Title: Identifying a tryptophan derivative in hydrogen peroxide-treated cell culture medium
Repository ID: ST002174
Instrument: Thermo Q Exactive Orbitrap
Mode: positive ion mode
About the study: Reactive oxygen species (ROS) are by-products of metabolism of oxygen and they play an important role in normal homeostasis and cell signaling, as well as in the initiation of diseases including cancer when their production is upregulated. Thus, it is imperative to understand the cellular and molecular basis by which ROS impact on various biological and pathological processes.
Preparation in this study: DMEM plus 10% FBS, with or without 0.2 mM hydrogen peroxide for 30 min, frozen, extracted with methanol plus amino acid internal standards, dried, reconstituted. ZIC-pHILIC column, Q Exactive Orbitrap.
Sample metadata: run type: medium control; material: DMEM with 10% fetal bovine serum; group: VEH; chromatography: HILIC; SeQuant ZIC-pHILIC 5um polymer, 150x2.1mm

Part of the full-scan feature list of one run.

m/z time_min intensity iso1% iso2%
147.0762 11.18 6.0e6 13 9
105.0846 11.18 4.8e6 - -
303.1779 11.18 1.4e6 - -
87.0550 11.18 1.3e6 - -
85.0419 11.18 1.1e6 - -
363.1795 11.18 4.8e5 - -
130.0498 11.22 4.7e6 - -
153.0896 11.22 3.0e6 - -
150.0864 11.22 2.3e6 - -
151.9904 11.22 1.6e6 - -
152.1944 11.22 1.0e6 - -
134.9807 11.22 8.4e5 - -
135.1515 11.22 5.4e5 - -
152.1962 11.22 4.6e5 - -
167.0481 11.22 4.2e5 - -
152.1604 11.22 3.6e5 - -
126.0218 11.24 2.2e7 1 3
152.1272 11.24 4.8e6 - -
135.0952 11.24 2.7e6 - -
88.0435 11.24 7.1e5 - -
136.0634 11.24 6.1e5 - -
148.0035 11.24 4.1e5 - -
143.0482 11.24 3.6e5 - -
88.0734 11.27 5.3e5 - -
158.1536 11.29 4.2e5 - -
309.0869 11.32 4.5e5 - -
331.0685 11.32 4.4e5 - -
153.0768 11.34 1.1e8 0 1
151.0703 11.34 3.2e7 14 -
148.0602 11.34 1.1e7 - -
184.1178 11.34 1.1e7 - -
149.0636 11.34 8.8e6 - -
150.0669 11.34 8.2e6 - -
184.0262 11.34 6.3e6 - -
133.0598 11.34 3.9e6 - -
154.0739 11.34 3.7e6 - -
106.0687 11.34 3.1e6 - -
183.9365 11.34 2.4e6 - -
184.2083 11.34 1.9e6 - -
131.0531 11.34 1.1e6 - -
85.0483 11.34 9.2e5 - -
132.0564 11.34 8.2e5 - -
84.0449 11.34 7.5e5 - -
86.0516 11.37 3.1e6 - -
183.9381 11.37 1.1e6 - -
104.0620 11.37 8.3e5 - -
184.1622 11.37 5.9e5 - -
90.0554 11.40 3.9e6 - -
184.0221 11.40 4.1e5 - -
98.9845 11.43 1.3e6 - -
104.1073 11.43 9.5e5 - -
184.1637 11.43 9.1e5 - -
153.0430 11.43 9.1e5 - -
184.2551 11.43 5.0e5 - -
358.1237 11.43 3.8e5 - -
184.0727 11.46 1.3e9 6 1
367.1380 11.46 9.7e7 9 2
124.9998 11.46 4.5e6 2 -
86.0969 11.46 3.5e6 - -
140.0105 11.46 4.2e5 - -
185.0701 11.48 3.3e6 - -
183.9816 11.48 7.9e5 - -
367.2645 11.48 6.9e5 - -
183.8917 11.48 6.6e5 23 -
183.3827 11.48 4.8e5 - -
184.7665 11.48 4.4e5 - -
303.5245 11.48 3.9e5 - -
184.0371 11.48 3.7e5 - -
550.2041 11.51 3.9e6 17 -
184.2103 11.51 8.4e5 - -
367.0091 11.51 7.2e5 - -
185.0297 11.51 6.8e5 - -
166.0263 11.51 5.5e5 - -
263.0493 11.51 4.2e5 - -
183.8903 11.53 3.9e5 39 -
104.0709 11.55 6.9e6 4 4
389.1201 11.55 1.5e6 13 -
183.9373 11.55 8.8e5 - -
184.1646 11.55 4.6e5 - -
184.0236 11.55 3.8e5 - -
87.0446 11.58 1.3e6 - -
86.0606 11.58 1.1e6 - -
118.0864 11.58 9.7e5 - -
108.0843 11.58 6.5e5 - -
184.0286 11.60 6.4e6 - -
184.2081 11.60 2.0e6 - -
183.9362 11.60 1.7e6 - -
262.0498 11.63 1.3e7 4 -
427.1050 11.63 4.6e6 11 4
206.0547 11.63 4.4e6 - -
184.1195 11.65 4.5e6 - -
138.0580 11.68 3.9e6 - -
136.0514 11.68 1.1e6 - -
135.0481 11.68 4.0e5 - -
91.0499 11.68 3.8e5 - -
139.0551 11.70 1.3e6 - -
395.1601 11.70 9.5e5 16 -
134.0447 11.70 6.8e5 - -
137.0548 11.70 4.1e5 - -
399.1282 11.73 1.0e6 10 -
378.0679 11.73 3.8e5 - -
173.0207 11.75 1.8e6 - -
76.0399 11.77 1.7e7 2 -
216.0626 11.77 5.3e6 4 -
79.0436 11.77 5.9e5 - -
301.1262 11.80 2.8e6 8 -
238.0443 11.80 5.1e5 - -
118.0612 11.82 1.0e8 3 1
119.0582 11.82 1.0e6 - -
329.1479 11.82 9.6e5 10 6
101.0350 11.82 4.8e5 - -
184.1191 11.85 2.0e6 - -
184.0286 11.85 1.8e6 - -
118.0852 11.85 1.1e6 - -
106.0501 11.87 2.3e7 3 -
83.0609 11.87 1.5e6 3 -
110.0572 11.89 2.5e6 - -
88.0398 11.89 1.3e6 - -
118.0378 11.89 1.1e6 - -
255.1459 11.89 5.3e5 - -
275.0517 11.91 1.5e6 6 -
611.0978 11.91 5.2e5 18 13
212.0426 11.96 7.0e6 3 1
176.1028 11.96 3.8e5 - -
118.0793 12.12 5.9e5 - -
399.1434 12.14 2.7e6 13 4
184.1190 12.14 5.0e5 - -
156.0765 12.18 5.7e6 5 1
165.0877 12.18 5.4e6 - -
196.0392 12.18 1.0e6 2 3
110.0716 12.18 7.5e5 4 -
184.0279 12.18 4.3e5 - -
218.1494 12.18 3.8e5 8 -
192.0321 12.21 1.3e6 4 2
335.0729 12.62 4.5e6 9 2
357.0547 12.64 1.0e6 8 2
106.0866 12.66 2.3e6 - -
104.0710 13.14 7.8e5 - -
587.0979 13.14 7.0e5 12 4
198.0968 13.14 6.4e5 5 -
244.0785 13.19 8.5e5 7 -
203.0521 13.21 5.5e6 5 1
234.0765 13.21 1.3e6 6 -
337.1709 13.42 5.7e5 11 -
203.0456 13.47 7.4e5 - -
181.0638 13.47 4.7e5 - -
432.1110 13.52 9.1e5 5 19
436.1181 13.52 7.9e5 4 7
295.1143 13.84 4.2e5 4 -
345.0967 13.84 3.8e5 5 4
242.6413 13.95 4.5e5 22 -
171.1125 14.00 8.8e5 - -
310.0925 14.10 4.3e6 - -
313.0967 14.10 1.1e6 - -
309.0892 14.10 8.8e5 - -
312.0986 14.13 1.6e7 - -
623.1912 14.13 9.8e6 11 7
311.0957 14.13 9.0e6 30 -
621.1849 14.13 5.8e6 27 -
309.5909 14.13 4.5e6 - -
310.5941 14.13 3.1e6 - -
618.1750 14.13 3.0e6 - -
619.1783 14.13 2.7e6 - -
620.1819 14.13 1.9e6 - -
312.6003 14.13 1.8e6 - -
308.5876 14.13 1.2e6 - -
616.1685 14.13 7.6e5 - -
617.1718 14.13 6.5e5 - -
212.0945 14.24 1.5e7 7 4
133.0276 14.57 1.1e6 - -
144.9819 14.59 2.8e6 - -
146.9801 14.59 1.3e6 - -
248.0209 14.59 5.8e5 - -
74.0970 14.64 3.9e6 4 -
104.1264 14.68 3.9e5 6 -
104.1072 14.74 3.0e7 0 -
105.1105 14.76 1.8e6 2 -
104.1263 14.81 3.9e5 - -
104.0709 14.88 6.6e5 3 -
156.0765 14.88 6.3e5 - -
165.0877 14.88 5.5e5 - -
114.0915 14.97 3.9e5 - -
311.0913 15.43 7.4e5 4 3
258.1095 15.92 9.4e5 - -
171.1488 15.92 5.6e5 - -
90.0919 15.92 4.7e5 3 -
104.1073 15.92 4.6e5 - -
234.0765 16.31 7.2e5 - -
133.0970 17.37 3.2e6 5 -
116.0707 17.37 2.3e6 5 1
115.0868 17.40 5.4e5 - -
161.1281 17.95 2.8e6 7 1
144.1017 17.97 6.2e5 5 -
164.0666 18.04 5.6e5 - -
246.1807 18.16 1.0e6 9 -
100.1124 18.20 1.1e6 - -
130.0861 18.99 5.5e6 - -
358.1994 18.99 4.4e5 11 4
147.1124 19.06 1.6e7 7 -
155.1266 19.06 5.6e6 0 -
